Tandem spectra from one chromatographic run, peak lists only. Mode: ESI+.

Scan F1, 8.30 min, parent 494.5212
major, above 20% of base peak: 119.0490 133.0830 133.8877 205.1002 220.9403 226.9469 230.2883 246.9891 264.2616 288.9231 289.2679 294.9439 295.6962 342.9811 353.2910 362.9342 366.2473 369.2771 382.8477 404.7570 435.0268 435.2218 435.7866 450.3112 451.5028 455.2864 457.1990 460.3486 462.2675 463.9418 464.3748 472.3154 475.2737 478.7460 482.4146 492.8413

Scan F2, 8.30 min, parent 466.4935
major, above 20% of base peak: 169.0304 175.1092 177.0923 205.0973 214.2506 214.9181 244.0987 271.3242 295.1490 304.9686 308.1564 341.9647 386.1526 398.9453 401.2737 406.6728 421.2264 427.3210 437.2417 438.0326 445.2249 456.9905

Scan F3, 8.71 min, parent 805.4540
major, above 20% of base peak: 109.1013 176.9763 226.9523 274.8994 278.8993 280.1368 291.1570 299.0426 307.1696 328.9303 362.9543 372.0595 373.2542 382.3351 392.0807 397.1520 449.1775 485.2522 498.9000 524.2955 536.3329 553.2615 592.4224 620.8509 627.1038 632.7822 637.0389 670.9211 716.2606 716.8625 739.8894 754.4224 770.8580 794.8643 801.5900 803.5836

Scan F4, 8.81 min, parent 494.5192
major, above 20% of base peak: 71.9965 102.0727 152.9434 158.9687 163.0467 220.9378 221.0942 221.1741 226.9529 270.3121 283.0853 288.9198 289.9325 292.0063 343.0115 344.8899 353.2022 353.9056 354.9283 356.9149 361.2049 365.8296 398.0883 416.8773 417.2633 426.1425 435.1982 441.1753 452.7903 459.3471 483.8155 491.4037 491.7699 492.3878 492.4673 492.8958

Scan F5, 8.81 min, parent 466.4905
major, above 20% of base peak: 197.9824 206.0194 226.9563 242.2832 254.0285 262.9216 267.0580 298.0421 298.9393 340.3302 342.9636 387.1553 397.6954 403.7019 446.7642

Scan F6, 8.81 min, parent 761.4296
major, above 20% of base peak: 148.0033 155.0795 158.9641 220.9247 226.9493 242.9132 246.0275 270.9973 288.9203 318.2425 371.1619 376.8456 390.2584 424.9157 430.9153 465.2899 474.3514 492.8720 508.5731 533.2498 553.2567 554.2540 560.8735 582.8524 628.8619 641.7432 725.4119 736.3429 745.5399 746.5834 757.9570 759.4681 761.4254

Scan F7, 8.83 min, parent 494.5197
major, above 20% of base peak: 132.0616 158.9666 226.9563 231.1896 242.2841 243.2841 254.1300 263.1701 283.1488 288.9214 289.9291 290.9226 292.9194 329.8403 356.2039 356.9141 359.1392 373.2733 410.8941 413.2693 413.8520 417.7878 421.2480 423.8617 425.1408 445.8393 463.7888 468.8807 470.8648 471.8022 478.1206 491.2217 491.2581 492.3437 492.3817 492.4452

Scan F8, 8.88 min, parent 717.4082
major, above 20% of base peak: 100.1162 158.9693 186.1644 194.0739 199.0676 220.9446 226.9497 228.9504 237.1365 277.1776 282.2961 282.9082 332.8470 343.2663 373.2545 422.9983 439.2596 466.5618 551.7887 553.7255 559.4385 628.7698 635.8950 646.8605 650.4689 713.5001 714.6008 715.4574 715.6074

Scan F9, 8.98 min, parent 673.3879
major, above 20% of base peak: 107.9657 174.9366 200.9536 246.1939 246.9407 251.0886 263.1162 290.2420 294.9356 296.1089 404.9152 434.8969 456.8447 460.8983 462.8997 466.5487 469.9388 491.9748 517.3676 525.1588 534.8658 538.4706 540.8234 540.8818 558.8377 585.7935 592.8072 608.0389 633.2250 638.5940 650.6532 653.2698 663.2812 669.4142 670.4973 671.2843

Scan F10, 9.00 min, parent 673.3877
major, above 20% of base peak: 149.0222 175.1472 206.1572 216.9223 217.1304 226.9540 287.1449 288.8232 303.1177 308.1548 313.2827 314.1533 315.8767 317.2362 356.9040 378.8930 385.8617 402.1096 403.9432 404.9182 424.9087 425.1135 429.2302 474.3487 516.7520 534.8748 536.9154 554.7478 572.3763 607.9306 618.8365 635.8963 636.4854 644.2531 657.5690 671.4507

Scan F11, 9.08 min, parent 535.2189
major, above 20% of base peak: 148.1127 170.0185 226.9516 243.9416 246.8530 247.1689 249.1813 251.1326 252.8794 262.9289 266.8897 332.9435 335.2771 355.0644 356.8250 365.8878 384.4519 386.3035 420.1859 433.2001 435.2568 436.2611 447.2187 448.8331 453.7831 461.2569 464.2575 477.7605 500.8144 505.2997 506.2399 507.2761 510.1330 521.2352 533.1780 533.3296

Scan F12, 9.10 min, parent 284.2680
major, above 20% of base peak: 97.0993 102.1013 121.1191 130.1278 133.0197 135.0538 165.1707 180.0663 184.0317 187.1463 213.9551 226.2194 239.1638 241.1558 242.2510 244.1376 245.0588 252.7277 265.2435 268.3016 270.8018 279.9680 280.9077 280.9778 281.1979 282.2768

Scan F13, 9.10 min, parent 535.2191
major, above 20% of base peak: 133.9830 184.8911 211.1990 222.1140 226.9512 243.9387 261.9652 266.2791 282.2867 283.1131 291.7049 293.1408 306.3134 327.2411 347.7202 374.2133 418.2085 433.1954 434.2578 435.1999 447.2228 448.2560 463.2897 465.1458 465.5235 468.7867 491.2512 500.4853 507.2267 507.2752 508.2687 509.2789 518.4924 528.2825 531.3879 531.5668

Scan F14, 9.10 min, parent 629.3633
major, above 20% of base peak: 220.9353 221.1395 226.9682 249.1846 288.9285 292.0891 347.0786 347.1824 347.2569 347.3056 356.9163 367.2367 424.8899 471.2984 485.7933 492.8844 530.8514 539.2319 540.2339 543.2139 553.2588 559.0024 562.4451 614.6365 627.3320 627.5346 629.3553

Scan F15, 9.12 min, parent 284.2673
major, above 20% of base peak: 97.0995 134.1053 141.1676 143.1093 155.1398 172.0617 184.8860 205.8720 209.0821 215.0278 248.1872 250.1582 250.9188 264.9467 265.2350 272.1760 277.8549 282.1324 282.2815

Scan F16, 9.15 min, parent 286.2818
major, above 20% of base peak: 220.9331 284.2964
minor, below 20%: 140.8925 157.8908 160.1844 161.1327 162.0990 180.8635 191.1396 197.0162 200.9824 219.0914 244.9942 261.1197 263.1784 267.8929 284.2300

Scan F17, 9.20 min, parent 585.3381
major, above 20% of base peak: 144.0468 187.0030 200.9518 226.9519 227.9596 242.9340 294.9438 319.9443 337.0228 337.0995 340.2414 347.4252 358.2040 373.1958 383.1637 383.2416 404.9098 406.9825 411.3133 418.3163 422.3592 427.9020 457.3489 463.2617 479.7927 503.3006 505.3517 507.3263 512.3629 546.8353 551.3255 564.5751 568.5726 582.4924 582.8911 583.3810

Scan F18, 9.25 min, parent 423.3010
major, above 20% of base peak: 163.1196 185.1116 208.8703 226.9517 263.1374 264.9060 288.9308 320.3081 349.2195 357.1564 407.2523 420.2607 421.0034 421.2443 421.3106

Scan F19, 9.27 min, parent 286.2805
major, above 20% of base peak: 194.8696 269.3030 284.2950 284.3320

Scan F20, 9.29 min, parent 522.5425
major, above 20% of base peak: 109.0257 139.0381 195.0197 205.2001 218.9246 251.9111 252.2618 252.8658 267.2823 270.3148 272.9366 320.8672 322.8920 349.0341 354.2505 381.2898 382.3007 388.4099 411.3388 415.3601 430.9093 453.3571 454.3503 455.2761 475.3428 476.3310 478.2873 483.2393 498.9947 500.9435 505.3712 519.2926 519.3717 520.4268 520.5784 520.7991

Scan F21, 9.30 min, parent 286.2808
major, above 20% of base peak: 176.8723 221.0318 246.8676 284.1878 284.2967

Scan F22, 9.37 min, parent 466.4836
major, above 20% of base peak: 133.0995 213.2367 242.2813 243.2897 265.9621 285.2940 290.7987 305.1276 323.3265 330.9129 351.1432 379.2353 406.1674 419.1342 431.8208 463.3024

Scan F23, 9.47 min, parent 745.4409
major, above 20% of base peak: 126.0649 158.8769 226.9510 252.8835 256.2647 264.9277 291.1252 297.2514 304.1593 312.3024 357.1429 359.2254 385.2357 386.2550 393.2396 431.9169 465.4277 466.5269 467.5250 481.8311 492.5432 522.3710 538.8162 555.1224 593.3495 644.0413 666.1235 667.3978 679.4654 702.8748 709.3738 741.4760 742.3793 742.4552 742.5133 743.5061

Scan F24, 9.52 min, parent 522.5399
major, above 20% of base peak: 146.1216 173.1543 177.1148 184.8883 214.1551 215.1768 226.9591 234.1261 241.7935 248.0434 270.3131 271.3171 278.1309 286.3039 295.1898 314.1619 323.2343 341.1082 387.0493 389.2486 433.2289 440.8998 448.1493 455.3560 465.3162 474.8376 477.1819 478.8221 485.7965 489.3203 504.4853 513.3960 519.3529 519.3987 520.5394 520.5782

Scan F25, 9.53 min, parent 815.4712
major, above 20% of base peak: 158.9673 184.8805 226.9514 227.2027 246.1822 284.9385 336.8292 372.1665 385.2400 412.9174 430.9044 495.5641 529.1876 534.8789 579.0364 584.2048 605.4263 608.8878 631.8637 640.8538 676.8566 692.8453 745.5273 746.5110 772.2050 800.4321 813.4520 813.5467
minor, below 20%: 424.8922 811.5728

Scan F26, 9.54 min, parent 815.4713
major, above 20% of base peak: 813.5464 813.6924
minor, below 20%: 132.9825 158.9720 224.2456 226.9503 242.9269 243.9359 279.2399 285.1026 311.2892 419.2536 430.9201 467.3651 474.9538 488.8926 492.1406 540.8912 541.9932 573.2133 591.4597 594.2795 628.2814 634.8773 638.8544 650.2665 670.8092 678.8050 679.9882 736.3128 754.7472 767.9628 770.6837 812.5308 813.4029 813.4761

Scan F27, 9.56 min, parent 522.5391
major, above 20% of base peak: 115.1135 158.0875 169.0416 173.1472 214.1530 217.0836 220.9412 248.9430 264.2604 270.3186 272.2054 303.9019 320.8636 321.9862 363.3700 376.2111 386.8410 388.8695 390.8826 399.0685 423.3489 426.3142 447.3356 461.0754 462.1185 465.1949 481.3264 482.3237 507.5009 507.8417 515.2766 519.3362 520.5829

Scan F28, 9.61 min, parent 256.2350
major, above 20% of base peak: 105.0715 123.1129 153.1627 175.1496 203.1058 219.0936 234.9514 237.1771 237.2169 238.2530 240.2707

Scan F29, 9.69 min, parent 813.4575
major, above 20% of base peak: 111.9588 125.0058 135.0072 158.9625 180.0609 226.9536 308.8808 323.0406 362.9192 396.1208 404.9456 409.2052 430.9243 461.2509 488.3781 494.5494 500.2565 608.8676 655.1113 673.3732 676.3973 705.2973 750.5494 769.1987 809.5063 811.5206 811.6277

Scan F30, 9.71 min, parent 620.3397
major, above 20% of base peak: 167.1073 216.9187 219.0797 222.9725 224.1120 226.9535 251.0863 264.1544 281.1257 288.9193 308.1355 312.1690 313.2669 314.2432 319.0374 340.3444 358.2759 434.3336 435.3398 446.9161 454.3123 456.8691 480.7575 504.8253 523.5999 550.9814 564.3924 587.4753 599.8529 602.5168 609.4155 610.4207 615.0450 617.4349 618.3927 618.4655

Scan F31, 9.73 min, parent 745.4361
major, above 20% of base peak: 174.9923 226.9541 242.9277 270.9768 277.1367 309.1392 362.3859 362.9353 371.1697 374.1544 388.8528 401.9293 430.9135 437.1898 472.9016 480.5530 486.8505 494.5708 494.7324 520.1730 540.7819 540.8926 544.7409 589.1266 599.6977 614.4301 622.4515 670.6981 673.9124 696.3812 704.4701 709.3794 741.5011 742.4938 743.5046 743.6583

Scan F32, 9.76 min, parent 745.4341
major, above 20% of base peak: 147.1193 193.1004 214.1625 226.9639 265.9623 278.1412 290.7082 294.9372 315.3026 319.2332 321.8695 326.9048 346.3028 347.1995 349.2417 360.8911 373.3734 380.8854 387.2339 400.0684 404.9147 430.9132 446.9039 517.8563 608.0983 620.4126 668.2678 674.5721 688.7355 709.3784 710.4138 712.4780 727.2451 741.4841 742.9985 743.5046

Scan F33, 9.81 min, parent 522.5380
major, above 20% of base peak: 117.0907 185.1377 216.0769 252.8759 270.3126 271.3174 273.2150 278.7320 283.1813 285.0596 305.0798 306.3463 306.9003 320.8633 320.9774 336.9280 341.2006 365.0077 384.3336 402.3119 419.2332 420.3380 440.8582 453.4474 456.2866 483.1820 495.3384 496.0295 499.9104 502.4540 510.4293 519.3649 519.4698 520.3514 520.4661 520.5861

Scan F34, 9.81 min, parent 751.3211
major, above 20% of base peak: 709.3771 710.3854 711.3771
minor, below 20%: 174.9395 200.9540 226.9526 252.8710 259.1237 292.2264 307.1966 318.8704 330.9030 362.9273 382.8293 410.2291 412.9580 413.0066 413.0430 431.9171 479.2229 493.2370 494.5576 511.6033 548.0380 613.1110 614.8605 654.3132 694.3418 694.5699 695.3406 696.4066 712.3804 713.3890 747.8447 748.8074 749.5085

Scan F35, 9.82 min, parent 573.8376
major, above 20% of base peak: 158.9637 226.9599 248.8841 249.1510 306.9072 308.8765 309.1668 346.7840 440.7997 471.0168 474.3884 494.5548 495.5731 505.4916 508.1346 520.4629 526.2897 554.9211 565.3717 565.4092 565.8967 571.4368 571.5769

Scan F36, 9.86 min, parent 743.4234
major, above 20% of base peak: 153.0695 200.9525 218.8909 226.9546 288.9225 294.9436 342.2005 391.1982 407.2077 430.9126 441.9031 455.1564 463.4123 468.9502 472.9216 474.9454 494.6873 524.8297 536.9011 537.7820 561.5215 573.5335 605.3681 606.3698 610.9124 618.8416 635.2294 665.3893 681.4897 713.1624 725.4931 740.4775 740.5425 741.4661 741.6367 743.4220

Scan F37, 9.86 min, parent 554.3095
major, above 20% of base peak: 138.0952 154.0410 172.0642 215.1418 256.1819 284.8142 294.9436 352.9072 373.2037 416.9626 420.8897 485.7790 486.9155 492.5564 518.4445 543.8858 547.0506 547.3253 551.3239 551.6475 551.8829 552.3738 552.4066 552.6196

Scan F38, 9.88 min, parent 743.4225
major, above 20% of base peak: 158.9625 178.1254 186.1247 200.9458 223.9722 226.9505 276.1339 282.8803 293.8652 310.0179 336.9356 388.8549 396.2527 407.2886 411.4704 412.3845 430.9200 433.2751 459.7791 494.5708 505.3087 505.3400 540.9036 551.9118 605.3627 606.3707 631.3706 648.8942 675.9491 676.4924 677.3104 681.7038 706.4572 710.3976 741.4265 741.4861

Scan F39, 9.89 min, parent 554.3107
major, above 20% of base peak: 158.1031 158.9625 175.0739 177.1065 226.9511 262.8174 301.2586 343.0187 362.9239 373.0313 385.1340 402.3003 408.7879 414.3142 442.2594 511.1853 512.2567 543.8726 544.3740 550.6325 551.3719 551.8759 552.3727 552.6059

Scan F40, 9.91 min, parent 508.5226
major, above 20% of base peak: 164.9333 191.1753 209.1171 226.9509 237.0463 247.1358 254.2528 256.1442 256.3003 257.1356 257.3047 265.0999 270.3156 285.3423 306.8951 337.6996 369.1867 370.9673 371.1545 373.9120 376.8807 411.7706 414.7664 424.1371 430.9175 439.1548 444.3250 456.8357 467.8019 470.4691 506.3187 506.5666

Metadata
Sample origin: Cyanobacteria
MS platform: maXis
Preparation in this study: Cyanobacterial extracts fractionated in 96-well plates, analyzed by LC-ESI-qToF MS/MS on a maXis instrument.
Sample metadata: method: LC-ESI-qToF MS/MS, maXis
Data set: Cyanobacteria
